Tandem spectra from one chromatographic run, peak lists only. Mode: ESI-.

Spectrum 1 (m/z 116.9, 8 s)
(100.9,630) (116.9,1000)

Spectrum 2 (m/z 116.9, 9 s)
(100.9,684) (116.9,1000)

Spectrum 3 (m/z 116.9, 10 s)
(100.9,636) (116.9,1000)

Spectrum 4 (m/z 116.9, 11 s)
(100.9,276) (116.9,1000)

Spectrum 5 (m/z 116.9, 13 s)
(116.9,1000)

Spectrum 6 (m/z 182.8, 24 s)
(181.8,1000)

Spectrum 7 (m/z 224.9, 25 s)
(150.9,365) (206.9,1000)

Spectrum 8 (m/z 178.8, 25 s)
(100.9,245) (178.8,1000)

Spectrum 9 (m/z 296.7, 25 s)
(216.9,281) (296.7,1000)

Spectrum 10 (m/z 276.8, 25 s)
(160.8,769) (162.8,846) (177.9,1000)

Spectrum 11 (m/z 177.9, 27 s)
(160.8,1000) (177.9,477)

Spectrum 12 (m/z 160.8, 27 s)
(160.8,1000)

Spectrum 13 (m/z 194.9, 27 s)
(150.9,1000)

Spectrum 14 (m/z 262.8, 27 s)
(172.8,1000) (180.8,542) (218.8,635) (262.7,542)

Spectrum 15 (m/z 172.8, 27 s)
(128.9,220) (172.8,1000)

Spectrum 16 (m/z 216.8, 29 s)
(172.8,1000) (174.8,77)

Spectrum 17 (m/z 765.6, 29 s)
(180.8,865) (182.8,703) (276.7,500) (346.7,541) (364.7,500) (373.8,689) (394.8,567) (446.6,689) (472.7,1000)

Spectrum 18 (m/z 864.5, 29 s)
(180.8,374) (470.7,465) (472.7,414) (569.7,1000) (570.6,515) (571.7,737) (572.6,869)

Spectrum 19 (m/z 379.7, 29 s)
(109.4,43) (126.8,32) (126.9,1000) (170.8,156) (180.8,301) (182.8,982) (184.8,455) (280.7,60) (282.7,73)

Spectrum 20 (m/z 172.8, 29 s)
(128.9,243) (129.3,21) (172.8,1000) (173.0,9)

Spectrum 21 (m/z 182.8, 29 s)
(100.9,69) (180.8,569) (180.8,493) (182.8,1000)

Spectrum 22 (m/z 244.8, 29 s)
(172.8,1000) (174.8,143)

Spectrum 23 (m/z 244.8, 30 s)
(126.9,73) (172.8,1000) (174.8,134)

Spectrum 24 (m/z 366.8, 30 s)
(126.9,107) (150.9,51) (160.8,62) (170.8,353) (172.8,1000) (173.8,42) (174.8,56) (178.9,45) (182.8,457) (184.8,179) (204.9,318) (206.9,97) (214.8,117) (216.8,223) (238.8,33) (252.8,145)

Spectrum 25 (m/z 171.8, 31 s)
(120.0,50) (126.9,735) (128.9,1000) (137.0,59) (156.0,59) (162.5,50)

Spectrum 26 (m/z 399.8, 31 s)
(101.0,416) (115.0,225) (126.9,474) (147.0,335) (160.8,266) (162.0,214) (170.8,1000) (172.8,798) (174.8,977) (176.9,237) (188.9,254) (190.9,283) (202.9,468) (214.8,214) (216.8,509) (236.9,220) (250.8,231) (252.8,243) (260.8,272) (278.7,295)

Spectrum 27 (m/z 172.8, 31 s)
(126.9,156) (128.9,169) (130.9,74) (170.8,515) (172.8,1000)

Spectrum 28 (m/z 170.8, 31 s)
(100.1,19) (101.1,54) (125.0,21) (126.9,456) (128.9,262) (156.0,20) (170.8,1000)

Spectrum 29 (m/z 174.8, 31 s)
(130.9,86) (174.8,1000) (175.1,19) (175.1,23) (175.2,21)

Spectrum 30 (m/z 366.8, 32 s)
(125.0,43) (126.9,108) (148.9,137) (150.9,55) (170.8,427) (171.9,42) (172.8,1000) (174.8,248) (176.9,60) (182.8,286) (184.8,148) (204.9,327) (206.9,413) (214.8,133) (216.8,323) (242.8,56) (280.7,74)

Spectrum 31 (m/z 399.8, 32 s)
(126.9,379) (148.9,228) (170.8,474) (172.8,1000) (178.9,223) (180.8,251) (202.9,346) (204.9,521) (260.8,246) (262.7,559) (264.7,199) (280.7,289)

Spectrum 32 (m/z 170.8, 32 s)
(126.9,220) (128.0,41) (170.8,1000)

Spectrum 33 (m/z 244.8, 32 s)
(126.9,188) (172.8,1000)

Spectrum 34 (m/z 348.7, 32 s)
(126.9,176) (142.9,182) (144.9,130) (172.8,44) (186.9,51) (188.9,112) (222.8,61) (224.8,133) (237.8,38) (239.8,215) (241.8,74) (264.8,30) (265.8,189) (266.8,125) (267.8,1000) (268.8,210) (269.8,395) (270.8,68) (270.8,42) (346.7,262) (348.7,282)

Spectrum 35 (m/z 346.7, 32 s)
(126.9,320) (142.9,119) (144.9,91) (170.8,31) (186.9,139) (188.9,145) (216.8,31) (222.8,42) (224.8,54) (237.8,77) (239.8,184) (241.8,52) (262.8,131) (264.8,72) (265.8,509) (266.8,127) (267.8,1000) (268.8,143) (269.8,204) (344.7,54) (346.7,349)

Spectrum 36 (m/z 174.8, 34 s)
(128.9,227) (133.0,88) (172.8,1000) (174.8,551)

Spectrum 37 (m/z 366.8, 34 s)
(126.9,65) (138.9,54) (170.8,399) (172.8,1000) (174.8,153) (182.8,137) (184.8,52) (204.9,382) (206.9,184) (216.8,173) (252.8,124) (280.7,55)

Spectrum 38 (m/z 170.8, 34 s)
(126.9,530) (170.8,1000)

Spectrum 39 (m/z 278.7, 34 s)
(126.9,781) (172.8,1000) (174.8,731) (278.7,405)

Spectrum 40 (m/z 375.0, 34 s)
(172.8,140) (173.0,136) (175.0,165) (177.9,59) (201.7,31) (216.8,34) (216.8,66) (217.0,1000) (218.0,61) (236.9,101) (238.9,116) (258.8,112) (278.7,62) (292.7,42) (294.7,60) (296.7,48)

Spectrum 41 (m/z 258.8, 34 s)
(176.9,815) (214.8,1000)

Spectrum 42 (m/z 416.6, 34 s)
(146.9,88) (164.9,86) (202.9,143) (258.8,103) (278.7,626) (280.7,1000) (282.7,94) (300.8,92)

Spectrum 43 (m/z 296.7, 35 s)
(153.0,44) (170.8,454) (172.8,1000) (174.8,78) (174.8,65) (180.8,52) (214.8,60) (216.8,157) (296.7,183)

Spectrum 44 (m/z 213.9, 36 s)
(170.8,1000)

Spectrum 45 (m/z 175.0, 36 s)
(115.0,214) (133.0,514) (174.8,1000) (174.9,206)

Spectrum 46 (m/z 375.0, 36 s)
(126.9,40) (172.8,90) (173.0,89) (174.8,38) (175.0,130) (177.9,43) (217.0,1000) (217.9,33) (218.0,60) (236.9,43) (238.9,87) (258.8,79) (260.8,51) (273.0,33) (294.7,39) (296.7,48)

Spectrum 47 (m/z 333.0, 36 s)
(114.0,208) (126.9,643) (127.6,159) (131.0,219) (152.9,131) (172.8,544) (173.0,180) (175.0,1000) (196.9,166) (216.8,163) (217.0,785) (249.0,159) (258.8,293) (273.0,187) (291.0,244) (333.0,173)

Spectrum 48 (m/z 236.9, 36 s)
(192.9,1000)

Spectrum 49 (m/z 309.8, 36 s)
(126.9,1000) (172.8,647)

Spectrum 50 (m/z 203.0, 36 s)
(113.0,348) (133.0,417) (143.0,461) (157.0,817) (161.0,356) (175.0,1000)

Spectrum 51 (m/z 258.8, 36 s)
(133.0,1000)

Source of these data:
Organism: Asparagopsis taxiformis
Instrument: Bruker timsTOF
This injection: material: gametophyte thalli; time: Winter; sampling year: 2022; fractiontype: F'
Project: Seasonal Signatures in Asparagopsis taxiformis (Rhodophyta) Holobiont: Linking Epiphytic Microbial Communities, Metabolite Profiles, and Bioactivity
